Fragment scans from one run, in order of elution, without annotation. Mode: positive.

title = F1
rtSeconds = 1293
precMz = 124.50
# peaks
53.036;9
55.054;13
58.068;21
59.050;100
59.072;8
60.049;6
61.030;7
65.039;34
66.043;6
70.064;7
72.082;11
73.065;25
77.039;18
79.055;10
81.071;8
84.082;6
91.056;17
92.049;7
93.056;25
94.061;10
103.056;8
106.065;10
107.063;13
108.083;16
109.012;7
111.089;7
114.092;10
115.056;7
116.070;6
117.061;6
118.086;46
119.083;15
120.048;6
121.030;23
121.080;13
122.096;29

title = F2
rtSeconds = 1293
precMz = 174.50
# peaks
55.054;8
57.069;13
59.049;8
69.068;7
73.063;15
81.069;9
91.052;8
93.063;11
102.089;12
105.067;12
107.075;9
117.057;8
119.086;8
121.027;8
123.118;10
132.080;7
133.062;12
133.097;8
135.042;16
135.103;18
144.075;8
149.023;33
150.022;7
152.145;8
156.081;8
157.087;9
158.096;19
158.153;100
159.157;12
161.098;8
162.120;11
163.039;11
165.076;10
170.095;9
171.145;8
172.103;7

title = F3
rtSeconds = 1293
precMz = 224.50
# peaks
57.068;15
67.052;20
69.069;16
79.053;22
81.069;22
91.053;26
93.068;30
95.084;23
105.068;15
107.084;17
119.083;27
121.100;26
129.069;23
131.083;18
133.100;20
135.078;18
135.115;16
140.998;15
145.100;24
149.021;100
149.096;18
159.065;19
159.111;14
161.128;18
163.145;38
167.105;14
177.127;15
189.163;13
203.143;20
205.157;90
206.157;15
207.174;20
217.105;14
219.175;31
220.178;52
221.151;15

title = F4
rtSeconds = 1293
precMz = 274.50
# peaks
57.069;5
67.053;4
81.069;4
95.084;4
109.100;2
121.030;4
121.102;2
123.116;2
133.101;2
135.117;4
149.023;100
149.135;3
150.027;11
205.086;6
245.229;2
256.297;8
259.195;2
263.238;3
270.279;5

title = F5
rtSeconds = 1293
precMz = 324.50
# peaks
57.069;10
67.054;6
69.069;8
71.084;11
81.068;11
83.084;5
95.084;10
109.101;9
111.114;5
123.116;7
133.101;6
135.116;5
147.081;6
149.022;5
151.097;7
161.131;5
181.049;7
199.166;7
239.238;25
257.249;10
279.235;7
281.251;7
287.227;5
291.234;14
295.226;5
301.140;5
304.300;11
305.251;8
306.251;5
309.245;11
312.361;30
313.274;100
313.366;7
314.278;24
317.127;6
319.286;7

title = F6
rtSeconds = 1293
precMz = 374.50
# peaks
109.065;17
129.055;13
133.095;24
145.102;12
149.023;62
167.032;13
181.051;100
195.123;26
199.064;22
255.124;33
267.000;14
311.187;67
317.254;13
331.268;13
335.299;15
337.284;15
338.344;81
339.346;25
341.092;13
347.292;14
349.278;13
352.318;13
353.265;29
355.071;12
355.116;14
355.276;15
359.290;30
361.225;13
361.310;16
363.299;36
365.188;28
365.312;13
367.324;13
368.393;16
370.329;13
371.311;13

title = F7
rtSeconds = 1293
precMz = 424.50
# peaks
109.064;14
133.091;15
153.054;14
181.049;100
182.051;11
185.081;11
199.060;19
239.148;15
255.123;44
263.236;14
279.232;10
281.248;11
311.185;85
312.187;28
361.308;19
371.300;14
373.306;13
375.322;11
377.340;12
385.261;25
385.307;17
387.322;22
389.324;28
391.326;17
401.338;23
403.330;43
404.325;13
405.339;43
407.331;20
411.320;17
413.339;30
415.323;62
416.317;19
417.336;23
419.327;22
421.340;31

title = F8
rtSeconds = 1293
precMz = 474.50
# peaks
223.169;23
279.233;46
291.231;39
319.232;22
337.237;23
389.341;51
391.351;22
401.341;41
403.356;49
405.370;45
411.326;23
413.341;73
415.351;58
417.361;51
419.352;38
429.335;37
431.353;88
432.357;35
433.368;50
435.368;32
437.348;29
439.357;24
441.364;30
445.334;25
447.348;41
449.363;100
450.367;44
451.375;29
455.357;32
457.368;36
459.302;35
461.334;36
463.343;52
465.365;41
467.372;81
468.379;36

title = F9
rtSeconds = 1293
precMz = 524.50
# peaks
249.185;22
277.216;19
279.232;26
281.051;22
405.304;25
419.351;18
465.375;18
473.361;22
475.385;36
476.386;18
483.382;29
485.400;23
487.390;20
491.374;25
493.391;36
499.380;28
501.395;92
502.398;38
503.318;54
503.408;48
504.413;26
505.331;100
506.333;42
507.347;68
508.355;25
509.376;35
513.356;37
515.371;45
517.387;45
518.394;24
519.403;75
520.408;36
521.418;55
522.422;22

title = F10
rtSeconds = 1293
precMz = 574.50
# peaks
279.230;15
501.393;14
517.387;19
519.404;25
520.405;13
521.417;15
535.397;14
537.414;17
539.422;12
547.436;9
550.358;10
550.626;20
551.369;63
551.631;11
552.384;42
553.393;33
554.385;18
555.348;33
556.351;16
557.368;90
558.370;38
559.389;100
560.396;39
561.409;71
562.413;23
563.425;26
564.435;9
565.367;13
567.282;8
569.312;12
570.455;12
571.334;20
571.434;10

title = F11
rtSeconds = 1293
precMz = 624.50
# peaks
184.073;27
279.233;37
355.070;72
573.451;33
589.443;41
591.460;35
601.391;99
602.390;34
603.413;84
604.408;41
605.429;99
606.411;34
607.446;85
608.446;30
609.455;97
610.182;94
611.183;59
611.358;52
612.186;47
613.330;81
613.430;39
614.343;27
614.474;41
615.343;65
615.445;67
616.354;28
616.445;29
617.380;43
617.458;69
618.420;77
619.398;59
619.478;91
620.453;59
621.417;100
622.411;30

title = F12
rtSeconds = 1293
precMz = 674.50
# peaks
184.073;42
259.166;18
267.123;29
323.185;48
415.176;29
433.187;37
471.237;36
489.246;52
527.298;50
528.300;20
545.310;89
546.312;38
601.371;53
602.375;16
650.439;41
651.280;15
651.455;100
652.454;38
653.435;41
655.411;23
657.427;67
658.434;20
659.396;40
660.421;20
661.409;51
661.521;34
662.420;17
662.520;19
663.302;17
663.427;70
664.442;44
665.426;43
667.392;19
669.392;20
670.419;22
671.413;29

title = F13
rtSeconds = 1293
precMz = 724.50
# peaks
184.074;100
185.076;9
309.279;5
701.441;18
702.452;7
702.530;7
703.510;14
704.431;5
704.571;9
705.511;10
706.527;13
707.351;5
707.533;15
708.483;10
709.225;7
709.393;6
709.504;5
710.411;7
711.487;10
712.483;5
713.430;14
715.478;9
716.479;6
716.554;10
717.480;5
717.544;7
718.548;12
719.568;14
720.446;6
720.566;15
721.509;5
721.578;6
722.515;8

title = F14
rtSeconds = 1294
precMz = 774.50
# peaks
162.954;3
184.071;32
185.075;8
721.478;2
737.454;11
738.453;5
739.457;5
754.538;2
756.549;6
757.562;4
758.565;100
759.570;67
760.578;48
761.584;18
762.589;7
766.568;6
767.566;3
768.578;6
769.572;5
770.516;8
771.537;4
772.576;20

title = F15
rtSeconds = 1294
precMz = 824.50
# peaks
162.954;4
184.072;63
185.074;4
745.469;6
758.579;4
761.443;18
761.602;4
762.448;11
763.448;10
764.469;5
785.446;4
787.466;4
789.481;4
800.546;15
801.550;9
802.550;5
803.527;5
804.550;27
805.545;18
806.568;100
807.575;56
808.583;97
809.588;56
810.599;90
811.601;51
812.602;25
813.604;5
814.559;15
815.547;7
816.576;8
817.577;9
818.579;7
820.525;88
821.529;45
822.538;53

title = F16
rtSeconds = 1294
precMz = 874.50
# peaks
603.529;40
737.457;21
780.567;26
796.523;83
797.527;37
798.533;33
799.528;21
850.558;51
850.621;26
851.551;26
851.620;29
852.536;50
853.504;26
854.503;85
854.600;23
855.123;22
855.487;51
855.557;46
856.497;25
856.578;53
857.506;23
857.586;35
858.575;69
859.557;42
860.567;25
861.080;25
861.557;24
864.540;30
865.477;26
866.541;28
867.528;30
868.512;21
870.462;30
870.556;37
871.550;21
872.547;100

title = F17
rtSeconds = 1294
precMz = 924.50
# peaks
489.354;44
490.361;30
505.330;35
627.536;38
629.548;35
630.546;29
796.518;74
797.536;54
798.528;30
848.560;28
901.519;100
901.688;28
902.506;42
902.591;60
903.453;33
903.530;33
904.519;30
904.641;44
905.498;39
905.553;41
906.503;28
907.522;32
908.569;29
909.572;61
910.622;69
912.633;38
913.608;76
914.566;33
914.653;27
915.457;34
915.660;28
917.477;46
921.482;60
922.003;36
922.493;34
922.585;36

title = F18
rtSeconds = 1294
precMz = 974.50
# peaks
489.354;60
491.376;27
499.289;25
503.326;29
505.337;44
507.338;25
513.357;28
515.257;35
515.360;25
527.311;46
529.277;27
529.328;44
531.344;37
533.378;42
543.284;46
544.299;29
549.350;32
559.383;26
575.358;27
796.551;36
951.603;26
953.555;23
954.637;100
955.634;60
955.703;33
956.651;28
957.640;33
958.664;46
959.597;40
959.706;25
960.583;44
962.947;27
964.572;27
965.699;36
968.552;28
971.721;33

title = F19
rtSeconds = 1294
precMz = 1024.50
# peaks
489.359;32
509.385;31
519.409;41
541.269;39
547.306;34
551.344;55
555.359;33
557.374;57
559.390;65
560.413;36
562.416;29
565.280;31
567.292;35
575.369;51
577.380;34
579.368;29
796.533;46
1000.659;38
1001.656;76
1002.624;31
1003.687;38
1004.625;51
1005.676;30
1006.562;34
1008.563;34
1009.688;53
1010.676;52
1015.544;29
1016.599;34
1017.648;67
1018.352;39
1018.599;31
1018.704;31
1019.600;100
1020.585;80
1021.749;30

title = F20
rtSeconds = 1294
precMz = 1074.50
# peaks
538.438;39
551.371;42
557.358;63
569.304;42
573.363;38
575.367;49
585.305;48
613.325;44
615.348;52
796.522;63
797.518;50
1052.681;52
1053.603;54
1055.693;46
1056.597;63
1057.593;37
1057.664;39
1059.582;50
1059.703;44
1060.685;74
1061.506;72
1061.786;37
1063.318;48
1063.638;59
1063.746;50
1064.640;100
1065.675;41
1066.691;59
1067.657;46
1067.727;39
1068.655;69
1069.647;45
1069.722;35
1070.637;37

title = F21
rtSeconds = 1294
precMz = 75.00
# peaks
51.021;3
52.843;2
53.000;14
53.037;6
54.002;3
55.054;5
56.049;2
57.051;2
58.027;3
58.868;2
59.048;100
60.050;8
61.029;6
65.037;6
67.053;4
67.991;3
69.043;15
70.067;3
72.044;2
72.080;4
73.063;5

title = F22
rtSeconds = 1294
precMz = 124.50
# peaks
55.054;13
57.071;8
58.065;41
59.050;100
59.073;14
65.038;54
66.044;10
67.054;14
70.065;9
72.082;17
73.067;30
77.038;45
78.037;13
79.054;22
81.071;14
89.060;9
91.056;25
92.047;15
93.037;8
93.058;26
95.031;8
100.078;11
104.054;8
106.064;27
107.071;13
108.083;20
109.009;16
113.070;9
114.091;27
115.056;23
118.088;69
120.079;10
121.029;27
121.062;9
121.091;13
122.097;27

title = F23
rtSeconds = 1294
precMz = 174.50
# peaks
55.055;8
57.069;13
65.038;10
69.069;9
77.038;10
79.055;9
81.071;12
89.060;7
91.056;11
93.066;7
102.093;16
107.081;11
112.897;7
115.054;7
119.086;12
121.030;8
129.071;8
131.084;8
135.042;12
135.112;15
149.023;31
150.027;8
151.116;9
152.143;12
156.088;8
157.084;8
158.097;23
158.154;100
159.157;15
162.121;9
163.039;8
163.146;12
169.075;8
170.099;9
171.096;7
172.103;8

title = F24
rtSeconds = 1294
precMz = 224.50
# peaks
55.055;12
57.069;15
67.053;14
69.068;14
79.054;19
81.070;18
91.054;24
93.070;21
95.085;19
105.070;17
107.083;22
119.086;22
121.100;19
129.069;14
131.085;14
133.102;14
135.081;19
135.119;13
149.023;71
149.096;11
159.063;24
161.133;18
163.146;21
175.144;16
177.053;15
177.126;15
187.146;11
203.149;18
205.159;100
206.165;19
207.170;20
209.054;11
217.112;14
219.174;20
220.182;46
221.157;15

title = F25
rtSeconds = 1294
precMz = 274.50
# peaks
57.069;4
67.053;3
81.069;3
95.085;3
109.100;2
121.028;3
133.101;3
135.114;2
149.023;100
150.027;15
201.048;2
205.085;7
251.196;2
256.299;5
263.238;3
270.278;5

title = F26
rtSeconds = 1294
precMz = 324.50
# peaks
57.070;9
69.069;5
71.086;8
81.070;6
95.085;11
97.102;5
98.983;5
109.103;6
121.102;5
123.117;8
135.116;5
147.081;7
149.023;6
151.097;8
153.059;6
181.050;15
239.239;24
240.243;5
245.229;5
249.186;6
257.249;8
261.225;5
279.237;7
281.250;8
291.238;14
304.303;9
305.249;18
309.250;12
311.182;6
311.250;6
312.367;28
313.276;100
314.280;29
315.254;10
317.248;6
320.288;5

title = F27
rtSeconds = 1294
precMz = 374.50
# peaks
89.058;17
95.084;17
109.064;15
129.053;19
132.101;16
133.095;31
149.022;81
153.054;15
179.177;14
181.049;100
195.124;28
199.062;14
255.123;36
267.001;17
311.184;50
317.255;16
319.257;19
333.293;18
335.296;20
338.339;92
339.346;22
353.268;30
353.322;16
354.311;15
355.072;17
355.262;28
357.273;25
359.297;17
361.295;19
363.301;33
364.313;14
365.183;27
368.392;30
369.229;21
369.305;15
371.265;18

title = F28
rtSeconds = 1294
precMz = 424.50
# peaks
109.062;17
133.094;16
153.052;15
181.048;100
199.059;24
239.147;17
255.122;42
263.235;17
311.184;94
312.188;19
361.306;18
371.295;20
375.326;21
377.325;20
385.259;19
385.304;31
387.320;31
389.337;42
391.317;16
399.328;14
401.337;33
402.329;14
403.336;54
404.346;22
405.341;50
406.325;14
407.321;23
411.326;23
413.337;41
415.336;76
416.321;26
417.344;39
418.334;14
419.338;26
421.339;40
422.341;20

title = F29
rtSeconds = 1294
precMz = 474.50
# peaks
223.168;25
279.231;46
291.232;35
337.236;21
389.341;54
391.354;22
401.340;40
403.356;48
405.369;48
411.322;21
413.341;69
414.344;26
415.350;53
417.352;48
419.350;36
429.335;32
431.352;92
432.355;36
433.364;48
435.366;36
437.353;24
441.362;23
445.328;25
447.346;41
449.362;100
450.366;44
451.370;29
455.358;27
457.361;26
459.315;41
461.323;37
463.341;47
464.346;24
465.359;45
467.374;78
468.376;31

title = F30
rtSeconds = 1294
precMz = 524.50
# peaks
223.169;19
249.184;20
279.230;25
281.050;24
405.299;24
419.347;17
465.370;18
473.359;24
475.389;35
476.380;16
483.379;22
485.396;28
487.382;20
491.370;23
493.386;33
494.386;17
499.379;25
501.391;83
502.393;37
503.313;31
503.405;52
504.410;27
505.328;100
506.333;36
507.345;54
508.349;25
509.377;29
513.355;35
515.368;36
517.385;38
518.384;18
519.400;75
520.406;30
521.416;47
522.417;18

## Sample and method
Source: Homo sapiens
Mass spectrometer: TripleTOF 5600+
Study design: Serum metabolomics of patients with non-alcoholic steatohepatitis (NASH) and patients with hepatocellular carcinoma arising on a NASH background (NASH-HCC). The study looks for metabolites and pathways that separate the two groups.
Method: SWATH positive mode
Clinical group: NASH without carcinoma
Material: serum
Project: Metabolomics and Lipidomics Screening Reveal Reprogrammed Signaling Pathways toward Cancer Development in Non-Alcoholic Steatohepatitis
